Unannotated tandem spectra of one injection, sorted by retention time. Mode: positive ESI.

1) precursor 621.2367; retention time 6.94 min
(105.031,0.34)
(112.046,0.10)
(162.978,0.08)
(163.073,0.48)
(207.078,0.08)
(221.116,0.22)
(245.063,0.08)
(277.145,0.10)
(337.107,0.13)
(369.131,0.14)
(401.110,0.10)
(421.211,0.10)
(619.285,0.20)
(619.435,1.00)

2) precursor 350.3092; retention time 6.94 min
(105.029,0.05)
(127.148,0.07)
(133.084,0.22)
(145.103,0.05)
(151.095,1.00)
(152.096,0.12)
(169.121,0.05)
(195.011,0.05)
(201.997,0.05)
(269.150,0.04)
(283.037,0.06)
(333.245,0.05)
(333.294,0.26)
(334.305,0.13)

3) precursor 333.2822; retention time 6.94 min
(105.032,0.41)
(106.037,0.07)
(149.058,1.00)
(150.059,0.10)
(151.095,0.20)
(152.097,0.06)
(204.895,0.07)
(213.168,0.06)
(221.021,0.06)
(222.122,0.06)
(230.116,0.06)
(251.043,0.06)
(320.670,0.05)
(331.212,0.06)

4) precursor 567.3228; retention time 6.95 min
(129.053,0.10)
(133.085,0.23)
(177.108,0.10)
(183.210,0.17)
(219.116,0.12)
(221.137,0.13)
(265.159,0.12)
(283.168,0.12)
(315.285,0.14)
(371.223,0.51)
(372.228,0.12)
(509.407,0.11)
(553.430,1.00)
(554.433,0.43)

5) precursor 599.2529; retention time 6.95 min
(105.034,0.49)
(163.108,0.76)
(177.090,0.88)
(221.138,0.82)
(255.230,0.82)
(257.163,0.51)
(320.115,0.51)
(365.125,0.57)
(415.245,1.00)
(503.245,0.51)
(561.505,0.55)
(580.053,0.65)
(595.797,0.61)
(597.447,0.55)

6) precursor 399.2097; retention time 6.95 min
(105.033,0.37)
(106.038,0.05)
(123.043,0.04)
(159.118,0.04)
(177.089,1.00)
(178.094,0.18)
(199.176,0.04)
(214.869,0.04)
(227.105,0.04)
(255.111,0.04)
(265.134,0.03)
(345.189,0.04)
(381.339,0.03)
(397.288,0.04)

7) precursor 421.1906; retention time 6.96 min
(105.032,0.75)
(123.043,0.39)
(152.055,0.23)
(171.134,0.38)
(177.089,0.96)
(178.098,0.43)
(179.097,0.22)
(189.019,0.21)
(197.016,0.23)
(239.148,0.22)
(276.950,0.26)
(281.054,1.00)
(355.231,0.22)
(397.075,0.22)

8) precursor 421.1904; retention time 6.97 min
(105.031,1.00)
(123.048,0.20)
(133.084,0.21)
(177.089,0.60)
(195.131,0.23)
(239.149,0.29)
(251.039,0.21)
(269.242,0.19)
(276.199,0.19)
(281.051,0.61)
(294.176,0.19)
(367.125,0.21)
(402.219,0.25)
(419.274,0.35)

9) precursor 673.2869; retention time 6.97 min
(105.031,0.52)
(149.059,0.62)
(163.077,0.37)
(177.089,0.77)
(210.111,0.33)
(317.694,0.30)
(330.190,0.35)
(343.155,0.32)
(345.123,0.37)
(349.162,1.00)
(350.176,0.34)
(366.139,0.43)
(485.168,0.33)
(655.509,0.29)

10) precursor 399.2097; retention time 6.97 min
(105.033,0.22)
(106.036,0.04)
(123.040,0.05)
(157.100,0.03)
(176.906,0.03)
(177.089,1.00)
(178.093,0.08)
(197.122,0.03)
(280.258,0.03)
(296.287,0.02)
(380.164,0.02)
(389.199,0.03)
(397.352,0.03)

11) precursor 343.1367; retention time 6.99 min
(98.986,0.06)
(105.031,0.58)
(106.035,0.05)
(152.055,0.05)
(163.074,1.00)
(164.076,0.18)
(175.002,0.06)
(203.044,0.06)
(234.138,0.06)
(264.943,0.06)
(275.083,0.06)
(279.224,0.05)
(285.182,0.06)
(285.206,0.06)

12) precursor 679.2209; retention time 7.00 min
(133.083,0.04)
(177.109,0.07)
(283.724,0.04)
(297.237,0.04)
(337.102,0.52)
(338.104,0.16)
(339.101,0.07)
(365.134,1.00)
(366.137,0.22)
(367.143,0.07)
(669.451,0.06)
(670.428,0.06)
(675.972,0.04)
(676.473,0.07)

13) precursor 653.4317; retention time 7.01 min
(108.085,0.03)
(113.128,0.03)
(133.085,0.05)
(273.172,0.03)
(321.110,0.04)
(337.103,1.00)
(338.105,0.28)
(339.108,0.05)
(365.134,0.13)
(366.134,0.04)
(403.255,0.03)
(573.783,0.03)
(647.436,0.06)
(651.334,0.04)

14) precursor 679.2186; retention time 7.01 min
(133.084,0.03)
(134.086,0.03)
(141.091,0.05)
(163.072,0.04)
(196.157,0.03)
(208.135,0.03)
(337.102,0.54)
(338.105,0.14)
(365.133,1.00)
(366.136,0.24)
(374.264,0.03)
(444.323,0.04)
(676.443,0.04)
(677.427,0.04)

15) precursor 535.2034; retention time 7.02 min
(105.034,0.47)
(119.047,1.00)
(177.093,0.31)
(178.093,0.19)
(191.106,0.18)
(192.110,0.41)
(197.119,0.21)
(221.139,0.21)
(266.178,0.20)
(287.170,0.22)
(456.148,0.20)
(462.082,0.21)
(479.372,0.28)
(532.396,0.38)

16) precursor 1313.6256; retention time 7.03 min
(129.051,0.74)
(129.085,0.33)
(201.109,1.00)
(255.157,0.53)
(273.167,0.68)
(365.133,0.41)
(401.218,0.78)
(402.219,0.72)
(411.179,0.36)
(473.308,0.33)
(841.458,0.35)
(1308.716,0.47)
(1309.729,0.64)
(1310.733,0.79)

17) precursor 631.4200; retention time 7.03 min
(133.083,0.21)
(177.089,0.19)
(177.110,0.14)
(261.106,0.22)
(262.113,0.11)
(293.125,0.10)
(337.103,0.21)
(377.192,0.10)
(409.121,0.34)
(410.127,0.17)
(491.253,0.11)
(507.199,0.14)
(508.203,0.17)
(629.233,1.00)

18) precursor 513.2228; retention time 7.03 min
(105.032,0.24)
(119.046,0.19)
(119.099,0.07)
(123.043,0.15)
(159.105,0.07)
(174.156,0.07)
(177.089,1.00)
(179.089,0.08)
(191.105,0.45)
(267.165,0.07)
(377.191,0.42)
(378.201,0.09)
(391.211,0.12)
(494.183,0.07)

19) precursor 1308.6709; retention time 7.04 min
(129.051,0.30)
(201.111,0.94)
(209.129,0.26)
(273.164,0.57)
(311.160,0.36)
(320.208,0.26)
(401.218,1.00)
(455.256,0.27)
(457.270,0.32)
(601.317,0.32)
(709.768,0.27)
(722.061,0.35)
(792.343,0.30)
(809.397,0.29)

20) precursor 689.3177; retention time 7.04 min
(129.053,0.45)
(155.067,0.69)
(177.090,1.00)
(178.092,0.47)
(337.098,0.42)
(346.212,0.36)
(349.157,0.36)
(366.133,0.42)
(373.284,0.33)
(377.195,0.74)
(415.226,0.44)
(419.212,0.45)
(439.359,0.42)
(685.393,0.35)

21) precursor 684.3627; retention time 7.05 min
(105.031,0.86)
(155.066,0.29)
(177.089,1.00)
(178.094,0.24)
(345.225,0.37)
(365.131,0.40)
(377.191,0.69)
(378.199,0.21)
(379.194,0.15)
(523.252,0.19)
(545.328,0.17)
(549.267,1.00)
(550.274,0.21)
(667.367,0.19)

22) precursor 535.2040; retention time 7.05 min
(105.034,0.49)
(177.093,1.00)
(178.087,0.43)
(180.182,0.45)
(188.924,0.43)
(219.119,0.49)
(297.079,0.61)
(325.965,0.49)
(335.146,0.43)
(343.189,0.49)
(352.240,0.47)
(365.276,0.43)
(406.207,0.49)
(458.035,0.47)

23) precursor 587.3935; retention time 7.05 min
(102.070,0.17)
(133.085,0.42)
(144.073,0.18)
(197.222,0.17)
(221.269,0.17)
(276.153,0.17)
(293.144,0.18)
(305.137,0.21)
(337.096,0.28)
(365.135,0.21)
(366.148,0.19)
(578.904,1.00)
(579.412,0.54)
(581.387,0.30)

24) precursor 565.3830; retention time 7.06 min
(111.067,0.21)
(133.084,0.45)
(273.170,0.21)
(289.165,0.25)
(295.150,0.23)
(327.246,0.22)
(365.131,0.38)
(413.276,0.23)
(527.345,0.23)
(556.896,0.76)
(557.399,1.00)
(557.897,0.42)
(559.375,0.41)
(559.882,0.66)

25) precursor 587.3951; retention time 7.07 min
(133.084,0.48)
(177.093,0.32)
(245.019,0.30)
(330.232,0.38)
(372.792,0.29)
(377.197,0.62)
(421.226,0.28)
(437.282,0.36)
(559.279,0.29)
(573.340,0.38)
(578.909,1.00)
(579.411,0.46)
(581.384,0.34)
(582.862,0.28)

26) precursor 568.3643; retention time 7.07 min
(133.085,0.17)
(177.086,0.10)
(265.159,0.09)
(329.298,0.10)
(556.896,0.30)
(557.399,0.32)
(557.900,0.13)
(558.391,0.13)
(559.370,0.22)
(559.870,0.11)
(560.376,0.09)
(565.405,0.69)
(565.909,1.00)
(566.409,0.30)

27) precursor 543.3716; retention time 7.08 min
(133.085,0.19)
(177.111,0.09)
(221.133,0.09)
(327.243,0.08)
(337.098,0.08)
(457.313,0.08)
(527.342,0.07)
(534.883,1.00)
(535.385,0.51)
(535.883,0.18)
(536.388,0.09)
(537.359,0.24)
(537.856,0.13)
(538.358,0.11)

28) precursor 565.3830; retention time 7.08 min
(102.068,0.21)
(117.089,0.22)
(133.085,0.65)
(266.148,0.22)
(327.251,0.57)
(337.099,0.32)
(365.132,0.31)
(473.297,0.30)
(556.894,1.00)
(557.395,0.53)
(557.903,0.39)
(559.864,0.28)
(562.391,0.29)
(563.388,0.35)

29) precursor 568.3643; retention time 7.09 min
(133.087,0.26)
(245.938,0.15)
(274.102,0.16)
(328.273,0.13)
(458.791,0.13)
(459.296,0.13)
(527.987,0.13)
(557.393,0.30)
(559.371,0.22)
(559.875,0.21)
(565.407,0.61)
(565.905,0.62)
(566.409,0.42)
(568.357,1.00)

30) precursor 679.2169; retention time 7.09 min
(195.053,0.02)
(197.099,0.03)
(220.085,0.03)
(337.103,0.50)
(338.103,0.10)
(341.972,0.03)
(345.230,0.02)
(365.133,1.00)
(365.299,0.02)
(366.137,0.27)
(367.132,0.07)
(479.348,0.02)
(677.406,0.04)
(677.467,0.03)

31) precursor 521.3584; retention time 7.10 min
(133.085,0.33)
(177.089,0.09)
(177.109,0.19)
(254.142,0.08)
(285.098,0.07)
(285.274,0.10)
(399.176,0.08)
(512.870,1.00)
(513.370,0.64)
(513.872,0.33)
(514.372,0.07)
(515.346,0.47)
(515.845,0.21)
(519.359,0.09)

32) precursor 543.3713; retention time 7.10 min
(133.084,0.41)
(144.070,0.28)
(273.166,0.26)
(314.072,0.26)
(349.766,0.24)
(371.825,0.26)
(512.866,0.34)
(514.308,0.23)
(525.368,0.25)
(534.885,0.84)
(535.379,0.72)
(535.885,0.40)
(537.358,1.00)
(537.863,0.28)

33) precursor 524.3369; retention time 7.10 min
(133.084,0.14)
(333.182,0.12)
(417.233,0.12)
(512.869,0.71)
(513.370,0.56)
(513.869,0.27)
(514.370,0.13)
(515.349,0.30)
(515.850,0.14)
(521.212,0.57)
(521.383,1.00)
(521.885,0.66)
(522.216,0.29)
(522.384,0.35)

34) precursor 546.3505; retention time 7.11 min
(129.053,0.37)
(273.164,0.57)
(289.167,0.36)
(313.241,0.23)
(333.185,0.26)
(337.101,0.61)
(338.115,0.40)
(409.250,0.25)
(534.882,1.00)
(535.387,0.59)
(537.859,0.24)
(543.389,0.82)
(543.898,0.81)
(544.396,0.38)

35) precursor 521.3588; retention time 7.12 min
(102.065,0.13)
(133.084,0.34)
(177.090,0.48)
(177.109,0.15)
(201.108,0.17)
(241.917,0.12)
(243.152,0.12)
(377.185,0.17)
(414.764,0.18)
(512.873,1.00)
(513.379,0.22)
(513.867,0.21)
(514.366,0.16)
(515.850,0.15)

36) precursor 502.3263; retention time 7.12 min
(133.085,0.22)
(177.088,0.24)
(177.110,0.16)
(285.277,0.19)
(395.723,0.16)
(490.856,0.85)
(491.357,0.72)
(491.858,0.23)
(493.334,0.63)
(493.833,0.53)
(494.333,0.18)
(499.370,1.00)
(499.869,0.91)
(500.374,0.17)

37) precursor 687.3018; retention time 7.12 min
(141.110,0.28)
(163.069,0.32)
(177.090,0.41)
(201.114,0.26)
(212.124,0.27)
(213.078,0.26)
(255.203,0.33)
(337.099,0.32)
(345.898,0.30)
(365.136,0.64)
(405.286,0.27)
(409.057,0.27)
(447.203,0.28)
(685.317,1.00)

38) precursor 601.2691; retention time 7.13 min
(105.031,0.68)
(177.088,0.22)
(184.002,0.22)
(257.179,0.37)
(258.178,0.29)
(261.108,0.23)
(273.169,0.30)
(345.714,0.30)
(365.128,1.00)
(366.139,0.35)
(414.200,0.29)
(568.812,0.26)
(598.381,0.26)
(598.446,0.30)

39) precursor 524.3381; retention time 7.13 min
(111.042,0.19)
(177.090,0.19)
(201.109,0.16)
(209.120,0.11)
(225.053,0.11)
(273.166,0.11)
(293.050,0.10)
(414.759,0.10)
(513.370,0.11)
(513.860,0.18)
(521.213,1.00)
(521.386,0.32)
(521.884,0.23)
(522.213,0.62)

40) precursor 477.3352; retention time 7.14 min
(133.086,0.09)
(177.109,0.15)
(221.135,0.10)
(243.152,0.10)
(370.735,0.08)
(371.735,0.09)
(373.209,0.13)
(468.843,1.00)
(469.344,0.83)
(469.845,0.28)
(470.351,0.11)
(471.321,0.54)
(471.822,0.27)
(472.324,0.19)

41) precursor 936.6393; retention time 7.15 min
(111.118,0.35)
(117.088,0.39)
(133.082,0.32)
(183.102,0.38)
(249.041,0.32)
(307.183,0.32)
(329.297,0.45)
(340.173,0.33)
(397.261,0.39)
(449.253,0.35)
(593.239,0.33)
(919.651,1.00)
(920.649,0.38)
(934.487,0.35)

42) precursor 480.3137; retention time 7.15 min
(133.084,0.19)
(177.113,0.14)
(362.221,0.16)
(370.734,0.16)
(416.307,0.12)
(468.846,1.00)
(469.344,0.64)
(469.848,0.34)
(470.340,0.18)
(471.320,0.98)
(471.824,0.30)
(472.322,0.20)
(477.353,0.47)
(477.856,0.49)

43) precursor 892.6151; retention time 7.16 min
(111.046,0.27)
(134.084,0.30)
(177.107,0.47)
(285.269,0.29)
(310.186,0.31)
(329.297,0.41)
(353.220,0.37)
(376.135,0.27)
(398.248,0.31)
(573.340,0.28)
(875.633,1.00)
(876.626,0.37)
(889.462,0.49)
(890.462,0.84)

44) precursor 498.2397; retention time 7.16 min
(105.032,0.17)
(177.089,1.00)
(178.092,0.32)
(201.111,0.34)
(202.114,0.07)
(228.132,0.13)
(273.168,0.29)
(328.185,0.22)
(355.283,0.08)
(377.192,0.16)
(401.214,0.27)
(473.270,0.08)
(474.271,0.08)
(496.384,0.19)

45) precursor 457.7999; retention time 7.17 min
(109.100,0.12)
(210.113,0.11)
(232.124,0.09)
(340.209,0.12)
(351.200,0.23)
(446.829,0.77)
(447.330,0.29)
(447.833,0.20)
(448.330,0.12)
(449.306,1.00)
(449.810,0.60)
(450.309,0.38)
(455.343,0.38)
(455.848,0.18)

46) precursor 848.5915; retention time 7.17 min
(89.061,0.15)
(133.083,0.20)
(251.141,0.13)
(265.162,0.31)
(266.161,0.14)
(285.270,0.31)
(309.191,0.29)
(329.305,0.20)
(338.788,0.13)
(480.093,0.12)
(831.604,1.00)
(832.601,0.83)
(833.605,0.22)
(835.476,0.12)

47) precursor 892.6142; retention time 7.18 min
(87.039,0.29)
(126.096,0.26)
(207.032,0.26)
(227.128,0.26)
(249.081,0.27)
(259.147,0.32)
(339.165,0.33)
(445.099,0.28)
(485.326,0.28)
(673.566,0.31)
(762.383,0.31)
(875.634,0.44)
(889.452,0.65)
(890.457,1.00)

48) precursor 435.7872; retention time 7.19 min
(133.085,0.14)
(221.135,0.12)
(232.122,0.14)
(251.043,0.14)
(285.279,0.13)
(318.198,0.11)
(329.183,0.26)
(424.812,0.20)
(425.321,0.12)
(427.294,1.00)
(427.797,0.47)
(428.294,0.17)
(428.794,0.12)
(433.328,0.11)

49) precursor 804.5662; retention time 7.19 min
(117.089,0.09)
(133.085,0.20)
(161.115,0.09)
(177.111,0.27)
(221.137,0.14)
(265.160,0.11)
(286.283,0.09)
(329.304,0.16)
(391.272,0.09)
(397.240,0.15)
(467.260,0.10)
(787.575,1.00)
(788.576,0.48)
(789.585,0.09)

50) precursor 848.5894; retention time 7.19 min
(111.114,0.34)
(131.067,0.53)
(133.083,0.47)
(201.111,0.38)
(217.075,0.38)
(248.113,0.35)
(263.909,0.36)
(323.185,0.35)
(397.236,0.50)
(509.387,0.32)
(743.562,0.41)
(831.606,1.00)
(832.613,0.70)
(833.613,0.38)

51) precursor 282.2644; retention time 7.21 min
(111.078,0.32)
(114.090,0.27)
(128.106,0.19)
(135.114,0.29)
(142.124,0.29)
(149.131,0.27)
(151.145,0.28)
(163.145,0.26)
(191.178,0.31)
(198.182,0.21)
(247.241,0.68)
(248.245,0.32)
(265.251,1.00)
(266.253,0.30)

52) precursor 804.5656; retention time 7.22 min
(121.066,0.26)
(177.111,0.59)
(221.135,0.41)
(309.190,0.26)
(386.267,0.26)
(441.274,0.26)
(465.285,0.35)
(493.247,0.30)
(504.334,0.31)
(759.526,0.28)
(787.576,1.00)
(788.169,0.28)
(788.561,0.41)
(789.569,0.28)

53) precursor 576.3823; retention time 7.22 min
(101.057,0.31)
(111.040,0.31)
(129.051,0.24)
(215.126,0.47)
(273.172,0.23)
(287.183,0.28)
(341.268,1.00)
(343.175,0.25)
(359.274,0.29)
(415.230,0.69)
(487.323,0.76)
(541.372,0.19)
(559.380,0.34)
(560.383,0.22)

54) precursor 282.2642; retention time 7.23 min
(111.115,0.22)
(114.090,0.31)
(121.098,0.17)
(128.105,0.18)
(149.134,0.17)
(156.135,0.39)
(167.142,0.19)
(170.151,0.22)
(177.163,0.26)
(198.181,0.31)
(240.226,0.19)
(247.239,1.00)
(265.248,0.67)
(266.251,0.20)

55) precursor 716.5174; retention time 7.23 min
(105.033,0.13)
(123.049,0.11)
(133.083,0.17)
(177.090,0.56)
(178.090,0.17)
(221.138,0.11)
(285.278,0.15)
(337.103,0.95)
(338.104,0.16)
(577.299,0.11)
(699.522,1.00)
(700.528,0.47)
(701.529,0.14)
(713.432,0.11)

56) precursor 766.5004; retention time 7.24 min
(101.060,0.61)
(139.065,0.47)
(165.122,0.53)
(199.092,0.47)
(251.044,1.00)
(289.175,0.55)
(325.186,0.51)
(337.104,0.63)
(377.189,0.73)
(378.194,0.82)
(387.914,0.45)
(557.259,0.51)
(762.577,0.96)
(763.581,0.82)

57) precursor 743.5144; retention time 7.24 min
(143.115,0.08)
(147.110,0.06)
(177.111,0.15)
(244.012,0.06)
(251.056,0.06)
(265.163,0.06)
(329.297,0.07)
(365.133,1.00)
(366.138,0.41)
(367.140,0.11)
(441.261,0.06)
(523.402,0.09)
(699.535,0.07)
(703.368,0.07)

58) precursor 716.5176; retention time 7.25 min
(105.032,0.22)
(133.083,0.20)
(161.115,0.13)
(177.089,1.00)
(178.095,0.21)
(309.187,0.13)
(329.302,0.16)
(337.102,0.55)
(338.104,0.25)
(377.193,0.93)
(611.472,0.13)
(699.522,0.99)
(700.524,0.34)
(701.527,0.19)

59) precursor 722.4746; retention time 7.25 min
(105.031,0.38)
(111.042,0.36)
(119.092,0.38)
(123.115,0.27)
(177.088,0.49)
(251.044,0.45)
(311.210,0.26)
(337.103,1.00)
(379.201,0.39)
(409.279,0.27)
(425.046,0.28)
(451.523,0.28)
(718.568,0.33)
(719.303,0.65)

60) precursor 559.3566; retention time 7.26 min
(101.057,0.26)
(111.044,0.43)
(129.053,0.48)
(201.109,0.47)
(215.125,0.19)
(273.166,0.47)
(287.179,0.16)
(327.252,0.20)
(329.157,0.18)
(341.264,1.00)
(401.210,0.31)
(415.232,0.49)
(416.239,0.21)
(541.368,0.37)

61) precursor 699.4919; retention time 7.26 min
(105.032,0.31)
(123.043,0.11)
(133.084,0.11)
(163.072,0.16)
(177.089,0.43)
(178.094,0.18)
(183.102,0.12)
(321.115,0.15)
(329.303,0.11)
(330.310,0.10)
(377.194,1.00)
(378.199,0.38)
(414.116,0.09)
(577.294,0.12)

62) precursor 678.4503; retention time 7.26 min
(129.051,0.03)
(200.154,0.03)
(337.102,0.61)
(337.187,0.03)
(338.107,0.15)
(365.133,1.00)
(366.137,0.31)
(482.265,0.03)
(581.371,0.04)
(654.743,0.03)
(657.508,0.06)
(674.533,0.11)
(675.525,0.06)
(676.910,0.04)

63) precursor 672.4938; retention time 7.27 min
(131.068,0.06)
(133.084,0.31)
(177.109,0.20)
(221.138,0.14)
(265.162,0.10)
(285.277,0.15)
(309.186,0.12)
(329.304,0.11)
(330.297,0.06)
(441.277,0.06)
(459.276,0.12)
(611.474,0.06)
(655.497,1.00)
(656.498,0.45)

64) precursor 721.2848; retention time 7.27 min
(101.060,0.30)
(105.033,0.69)
(177.089,0.94)
(178.092,0.61)
(251.043,0.45)
(337.101,1.00)
(377.195,0.43)
(378.206,0.46)
(381.110,0.34)
(391.197,0.31)
(545.209,0.37)
(717.365,0.41)
(717.547,0.67)
(719.368,0.39)

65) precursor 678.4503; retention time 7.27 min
(201.111,0.02)
(211.129,0.02)
(289.130,0.02)
(289.239,0.02)
(293.216,0.03)
(337.101,0.57)
(338.108,0.11)
(365.133,1.00)
(366.139,0.16)
(367.136,0.03)
(377.204,0.02)
(454.193,0.03)
(518.831,0.03)
(582.680,0.03)

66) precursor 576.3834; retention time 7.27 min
(111.041,0.19)
(129.053,0.21)
(201.110,0.30)
(273.168,0.80)
(273.208,0.19)
(341.266,1.00)
(342.271,0.36)
(401.214,0.55)
(402.219,0.24)
(415.232,0.24)
(541.372,0.74)
(542.376,0.28)
(559.383,0.61)
(560.385,0.24)

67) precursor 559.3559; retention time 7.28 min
(101.059,0.15)
(111.043,0.17)
(129.054,0.19)
(201.111,0.19)
(215.126,0.17)
(273.167,0.55)
(327.250,0.19)
(341.266,1.00)
(342.273,0.25)
(401.213,0.48)
(402.218,0.21)
(415.232,0.25)
(416.232,0.16)
(541.370,0.29)

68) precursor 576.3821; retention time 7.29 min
(111.042,0.37)
(129.053,0.26)
(177.088,0.40)
(215.126,0.36)
(273.168,0.57)
(327.251,0.33)
(341.266,1.00)
(342.268,0.30)
(359.278,0.37)
(401.216,0.29)
(415.229,0.55)
(541.372,0.83)
(559.382,0.75)
(560.386,0.27)

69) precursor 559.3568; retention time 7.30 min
(101.059,0.25)
(111.042,0.33)
(129.052,0.28)
(201.111,0.34)
(215.127,0.33)
(255.193,0.25)
(273.167,0.53)
(287.181,0.25)
(327.253,0.36)
(341.266,1.00)
(342.269,0.34)
(401.216,0.35)
(415.230,0.54)
(541.371,0.52)

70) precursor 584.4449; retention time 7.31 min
(133.084,0.14)
(177.111,0.13)
(221.135,0.08)
(265.163,0.08)
(285.278,0.11)
(309.184,0.08)
(329.303,0.12)
(371.224,0.13)
(523.414,0.05)
(567.444,1.00)
(568.447,0.34)
(569.454,0.15)
(581.366,0.62)
(582.365,0.32)

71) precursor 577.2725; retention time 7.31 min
(101.058,0.27)
(105.033,0.34)
(111.043,0.45)
(177.090,1.00)
(178.093,0.22)
(201.112,0.41)
(273.168,0.63)
(274.171,0.16)
(341.267,0.70)
(342.269,0.21)
(401.214,0.46)
(541.371,0.31)
(559.380,0.33)
(560.379,0.19)

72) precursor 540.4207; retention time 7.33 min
(133.084,0.10)
(177.110,0.10)
(197.224,0.02)
(221.136,0.09)
(241.250,0.02)
(265.160,0.04)
(285.277,0.09)
(286.282,0.03)
(327.199,0.15)
(329.302,0.08)
(479.392,0.04)
(523.419,1.00)
(524.420,0.26)
(525.422,0.05)

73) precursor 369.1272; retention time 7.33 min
(105.032,0.61)
(141.021,0.16)
(159.030,0.16)
(177.089,1.00)
(178.094,0.24)
(209.005,0.16)
(216.063,0.17)
(257.065,0.57)
(275.075,0.22)
(281.067,0.17)
(345.097,0.17)
(361.094,0.27)
(366.139,0.20)
(367.141,0.41)

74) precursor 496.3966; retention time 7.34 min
(133.084,0.16)
(177.091,0.07)
(177.110,0.12)
(197.223,0.04)
(221.136,0.04)
(241.249,0.04)
(265.163,0.04)
(283.172,0.25)
(285.276,0.11)
(286.279,0.03)
(329.303,0.09)
(479.392,1.00)
(480.395,0.38)
(481.396,0.05)

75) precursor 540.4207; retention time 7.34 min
(111.114,0.06)
(133.082,0.16)
(177.111,0.13)
(239.151,0.08)
(265.162,0.09)
(285.273,0.08)
(327.198,0.18)
(328.201,0.07)
(329.301,0.15)
(401.215,0.11)
(507.497,0.06)
(523.418,1.00)
(524.418,0.35)
(525.429,0.08)

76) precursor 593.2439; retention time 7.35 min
(105.031,1.00)
(106.036,0.33)
(115.071,0.29)
(129.053,0.28)
(177.085,0.31)
(178.094,0.85)
(284.166,0.29)
(297.174,0.31)
(299.169,0.32)
(341.262,0.28)
(344.262,0.31)
(365.123,0.32)
(502.344,0.32)
(590.332,0.29)

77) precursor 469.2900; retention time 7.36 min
(109.063,0.30)
(131.046,0.28)
(133.082,0.34)
(175.010,0.30)
(213.121,0.35)
(243.146,0.30)
(249.176,0.30)
(266.168,0.36)
(308.910,0.28)
(313.275,1.00)
(335.175,0.28)
(362.719,0.35)
(427.110,0.32)
(467.252,0.34)

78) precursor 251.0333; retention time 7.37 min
(123.043,0.31)
(127.049,0.28)
(151.053,0.29)
(152.060,0.59)
(153.068,0.90)
(168.060,0.26)
(175.012,0.28)
(179.054,0.27)
(193.023,0.31)
(231.133,0.37)
(233.032,1.00)
(234.039,0.22)
(249.156,0.28)
(249.220,0.24)

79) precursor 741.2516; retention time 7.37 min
(105.032,0.31)
(112.111,0.11)
(129.057,0.18)
(177.089,0.34)
(327.251,0.13)
(329.155,0.12)
(365.133,1.00)
(366.133,0.17)
(378.190,0.12)
(392.709,0.11)
(401.213,0.18)
(545.355,0.12)
(601.323,0.11)
(738.290,0.12)

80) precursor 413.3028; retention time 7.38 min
(109.098,0.03)
(118.077,0.03)
(153.056,0.05)
(171.061,0.05)
(181.088,0.03)
(227.125,0.03)
(253.045,0.07)
(269.131,0.03)
(273.026,1.00)
(274.029,0.24)
(275.033,0.06)
(283.189,0.05)
(377.212,0.03)
(379.323,0.03)

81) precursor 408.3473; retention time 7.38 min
(133.084,0.09)
(151.092,0.02)
(152.060,0.04)
(153.065,0.04)
(175.013,0.05)
(177.109,0.03)
(195.120,0.15)
(215.025,0.04)
(233.032,0.03)
(251.045,1.00)
(252.048,0.12)
(285.279,0.04)
(391.340,0.48)
(392.340,0.11)

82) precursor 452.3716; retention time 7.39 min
(133.083,0.29)
(141.160,0.08)
(239.146,0.19)
(251.044,0.18)
(259.239,0.20)
(273.026,0.52)
(274.025,0.11)
(285.276,0.12)
(391.337,0.08)
(413.182,1.00)
(414.187,0.24)
(415.178,0.07)
(435.366,0.58)
(436.364,0.18)

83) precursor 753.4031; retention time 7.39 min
(105.033,0.03)
(163.073,0.05)
(251.044,0.08)
(343.153,0.04)
(347.316,0.05)
(365.134,1.00)
(366.136,0.20)
(441.206,0.03)
(641.313,0.02)

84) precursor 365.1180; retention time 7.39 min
(105.032,0.08)
(107.070,0.15)
(111.120,0.07)
(113.137,0.10)
(128.079,0.08)
(133.084,0.37)
(135.117,0.09)
(151.095,1.00)
(152.099,0.15)
(153.099,0.12)
(321.187,0.09)
(331.295,0.08)
(347.314,0.63)
(348.316,0.23)

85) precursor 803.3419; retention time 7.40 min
(251.044,0.12)
(252.048,0.10)
(253.050,0.03)
(273.026,0.09)
(391.202,0.02)
(392.203,0.05)
(413.183,1.00)
(414.186,0.22)
(415.190,0.03)
(431.195,0.05)
(799.394,0.03)
(800.387,0.04)
(801.398,0.02)

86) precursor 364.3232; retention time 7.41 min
(102.927,0.46)
(107.072,0.26)
(109.065,0.28)
(133.083,0.51)
(151.095,0.92)
(152.094,0.28)
(163.074,0.48)
(191.108,0.34)
(225.077,0.26)
(255.192,0.25)
(285.278,0.53)
(343.017,0.26)
(347.312,1.00)
(348.321,0.37)

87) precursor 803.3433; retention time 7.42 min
(251.045,0.13)
(252.047,0.07)
(273.026,0.06)
(391.200,0.03)
(392.203,0.03)
(413.183,1.00)
(414.186,0.24)
(415.188,0.04)
(431.192,0.03)

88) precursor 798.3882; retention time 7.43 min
(251.045,1.00)
(252.048,0.12)
(253.051,0.02)
(391.201,0.28)
(392.204,0.09)
(413.182,0.22)

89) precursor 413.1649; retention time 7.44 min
(171.059,0.02)
(177.089,0.04)
(227.121,0.03)
(251.040,0.02)
(252.050,0.03)
(273.027,1.00)
(274.031,0.16)
(275.029,0.02)
(291.035,0.06)
(292.039,0.02)

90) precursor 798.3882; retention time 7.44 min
(251.045,1.00)
(252.048,0.09)
(391.201,0.24)
(392.204,0.06)
(413.182,0.19)

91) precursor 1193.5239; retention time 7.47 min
(273.026,0.28)
(274.029,0.05)
(413.183,1.00)
(414.186,0.21)
(415.189,0.03)
(431.191,0.02)
(803.380,0.49)
(804.383,0.23)
(805.384,0.05)

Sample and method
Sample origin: Homo sapiens
Mass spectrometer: maXis
Material: skin swab
Project: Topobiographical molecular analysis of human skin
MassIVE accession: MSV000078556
